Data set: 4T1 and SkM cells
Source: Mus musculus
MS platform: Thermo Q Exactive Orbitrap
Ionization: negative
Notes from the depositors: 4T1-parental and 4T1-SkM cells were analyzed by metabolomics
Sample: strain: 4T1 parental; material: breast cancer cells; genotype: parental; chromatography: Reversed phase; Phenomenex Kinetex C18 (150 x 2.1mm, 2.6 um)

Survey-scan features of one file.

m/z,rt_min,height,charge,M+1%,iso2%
459.203,2.05,2.6e6,1,28,5
473.218,2.05,1.2e6,1,30,-
449.174,2.05,1.3e5,-,-,-
454.274,2.07,1.1e5,-,-,-
157.122,2.10,5.3e5,1,9,-
106.040,2.15,3.7e5,1,5,-
171.138,2.17,3.8e5,1,11,-
131.035,2.20,1.1e5,1,5,-
233.154,2.24,1.6e5,-,-,-
365.219,2.25,4.0e5,1,21,7
305.198,2.25,1.7e5,1,13,2
106.040,2.28,8.4e5,1,5,-
83.024,2.28,1.5e5,1,3,-
347.172,2.33,4.7e5,1,19,-
361.188,2.33,3.4e5,1,19,8
199.170,2.33,2.5e5,1,14,-
301.166,2.33,1.7e5,-,-,-
389.309,2.39,5.9e6,1,28,-
375.294,2.39,5.1e6,1,27,3
467.287,2.39,4.5e5,1,29,-
443.242,2.39,2.4e5,1,29,37
519.391,2.39,2.1e5,1,36,7
695.312,2.44,3.1e5,1,38,9
681.297,2.44,2.5e5,1,35,10
377.291,2.48,1.3e5,-,-,-
391.306,2.50,1.4e5,-,-,-
106.040,2.52,4.7e5,-,-,-
391.315,2.52,1.6e5,-,-,-
303.233,2.55,1.5e5,1,20,-
227.201,2.56,6.2e5,1,15,-
557.497,2.56,1.1e5,1,38,-
106.040,2.57,4.5e5,-,-,-
106.040,2.61,4.8e5,-,-,-
253.217,2.61,1.8e5,1,18,1
106.040,2.66,1.3e6,1,5,-
83.024,2.66,2.3e5,1,3,-
90.008,2.66,1.4e5,-,-,-
92.024,2.66,1.2e5,-,-,-
134.893,2.71,2.7e5,-,-,-
241.217,2.72,2.2e5,1,17,-
112.984,2.74,2.3e5,1,2,-
255.233,2.91,6.5e6,1,17,1
585.529,2.91,6.8e5,1,39,9
301.239,2.91,2.1e5,1,21,-
351.221,2.91,1.5e5,1,17,2
281.249,2.94,6.6e5,1,19,2
106.040,3.07,1.4e6,1,5,-
83.024,3.07,2.7e5,-,-,-
107.035,3.07,1.4e5,-,-,-
92.024,3.07,1.2e5,-,-,-
90.008,3.07,1.2e5,-,-,-
417.322,3.11,1.2e5,1,25,-
269.249,3.14,1.9e5,1,17,-
365.265,3.25,8.7e5,1,22,34
534.409,3.25,1.1e5,1,22,-
106.040,3.29,2.1e6,1,6,-
92.024,3.29,1.2e5,-,-,-
329.270,3.40,1.3e5,1,20,-
283.264,3.41,3.7e6,1,20,2
613.560,3.41,3.0e5,1,44,10
379.252,3.41,1.5e5,1,22,-
106.040,3.43,2.3e6,1,5,-
131.035,3.43,1.7e5,1,6,-
145.051,3.43,1.4e5,1,6,-
92.024,3.43,1.3e5,1,4,-
90.008,3.43,1.3e5,-,-,-
107.035,3.48,2.1e5,1,4,-
130.040,3.50,1.2e5,-,-,-
533.406,3.51,2.8e5,-,-,-
509.362,3.61,2.2e5,1,36,-
131.035,3.66,1.2e5,-,-,-
365.219,3.67,1.1e5,1,20,8
135.944,3.74,2.0e5,-,-,-
116.927,3.75,1.1e7,-,-,-
117.927,3.75,1.6e6,1,8,1
375.294,3.75,7.9e5,1,22,2
114.933,3.75,4.5e5,-,-,-
87.007,3.75,3.4e5,-,-,-
351.203,3.75,1.2e5,1,17,6
128.034,3.76,9.7e5,1,4,-
88.003,3.76,3.9e5,-,-,-
92.927,3.76,1.6e5,-,-,-
94.924,3.76,1.1e5,-,-,-
102.955,3.77,2.9e5,-,-,-
145.050,3.77,2.2e5,-,-,-
173.081,3.77,1.9e5,-,-,-
208.934,3.77,1.6e5,-,-,-
141.016,3.78,4.3e6,1,4,1
127.000,3.78,3.8e6,1,3,1
112.984,3.78,1.8e6,1,2,-
158.938,3.78,1.1e6,1,2,-
115.919,3.78,6.0e5,-,-,-
121.028,3.78,4.8e5,1,7,-
144.922,3.78,3.9e5,-,-,-
100.932,3.78,3.1e5,-,-,-
187.097,3.78,1.9e5,-,-,-
209.004,3.78,1.8e5,-,-,-
194.988,3.78,1.7e5,-,-,-
134.046,3.78,1.4e5,-,-,-
159.938,3.78,1.3e5,-,-,-
276.992,3.78,1.2e5,-,-,-
135.970,3.78,1.2e5,-,-,-
223.020,3.78,1.1e5,-,-,-
137.034,3.78,1.1e5,-,-,-
157.011,3.78,1.1e5,-,-,-
89.023,3.78,3.1e6,1,4,-
118.923,3.78,1.2e6,-,-,-
146.907,3.78,8.3e5,-,-,-
148.906,3.78,3.5e5,-,-,-
119.034,3.78,2.2e5,-,-,-
130.086,3.78,2.2e5,-,-,-
119.923,3.78,1.6e5,-,-,-
118.926,3.78,1.5e5,-,-,-
100.003,3.78,1.4e5,-,-,-
72.992,3.78,1.4e5,-,-,-
96.959,3.79,2.1e6,-,-,-
123.901,3.79,9.6e5,-,-,-
196.901,3.79,6.8e5,-,-,-
125.899,3.79,6.3e5,-,-,-
174.953,3.79,2.3e5,-,-,-
165.018,3.79,1.4e5,1,9,-
123.968,3.79,1.4e5,-,-,-
127.896,3.79,1.3e5,-,-,-
103.002,3.79,1.2e5,-,-,-
164.956,3.79,1.1e5,-,-,-
122.968,3.80,3.0e6,-,-,-
156.996,3.80,1.2e5,-,-,-
96.974,3.80,3.3e5,-,-,-
178.972,3.80,1.3e5,-,-,-
276.875,3.81,9.0e5,-,-,-
198.897,3.81,8.3e5,-,-,-
176.948,3.81,3.6e5,-,-,-
278.870,3.81,2.8e5,-,-,-
236.916,3.81,2.6e5,-,-,-
277.874,3.81,1.9e5,-,-,-
99.005,3.81,1.9e5,-,-,-
292.899,3.81,1.7e5,-,-,-
199.896,3.81,1.3e5,-,-,-
114.935,3.82,1.3e6,-,-,-
98.971,3.82,9.7e5,-,-,-
155.001,3.82,8.6e5,-,-,-
178.944,3.82,7.5e5,-,-,-
238.911,3.82,7.0e5,-,-,-
116.933,3.82,6.3e5,1,2,9
221.121,3.82,6.0e5,-,-,-
78.958,3.82,5.3e5,-,-,-
180.940,3.82,3.6e5,-,-,-
240.907,3.82,3.2e5,-,-,-
318.885,3.82,1.7e5,1,18,71
354.852,3.82,1.3e5,1,29,97
215.009,3.83,1.1e5,1,12,-
194.946,3.84,1.8e5,-,-,-
96.968,3.85,3.9e6,1,0,-
174.946,3.85,2.6e5,-,-,-
176.935,3.85,1.5e5,-,-,-
196.894,3.86,3.4e5,-,-,-
239.077,3.88,4.8e5,1,4,7
299.099,3.88,1.9e5,1,8,-
137.891,3.88,1.6e5,-,-,-
191.019,3.88,1.6e5,-,-,-
285.083,3.88,1.3e5,-,-,-
129.054,3.89,2.9e5,1,6,-
140.985,3.89,2.5e5,-,-,-
207.105,3.89,1.7e5,-,-,-
272.883,3.89,1.1e5,-,-,-
134.893,3.91,4.9e6,-,-,-
136.891,3.91,1.6e6,-,-,-
135.894,3.91,5.3e5,1,6,-
132.899,3.91,2.4e5,-,-,-
195.905,4.02,2.4e5,1,8,-
294.831,4.03,6.4e5,-,-,-
295.831,4.06,1.7e5,-,-,-
216.853,4.10,9.6e5,-,-,-
217.853,4.10,2.3e5,-,-,-
194.905,4.16,1.5e6,-,-,-
106.040,4.17,9.9e5,1,6,-
91.029,4.20,1.1e5,-,-,-
127.000,4.28,6.4e5,1,3,1
141.016,4.28,4.6e5,1,5,-
136.050,4.50,1.3e5,-,-,-
136.050,4.75,1.3e5,-,-,-
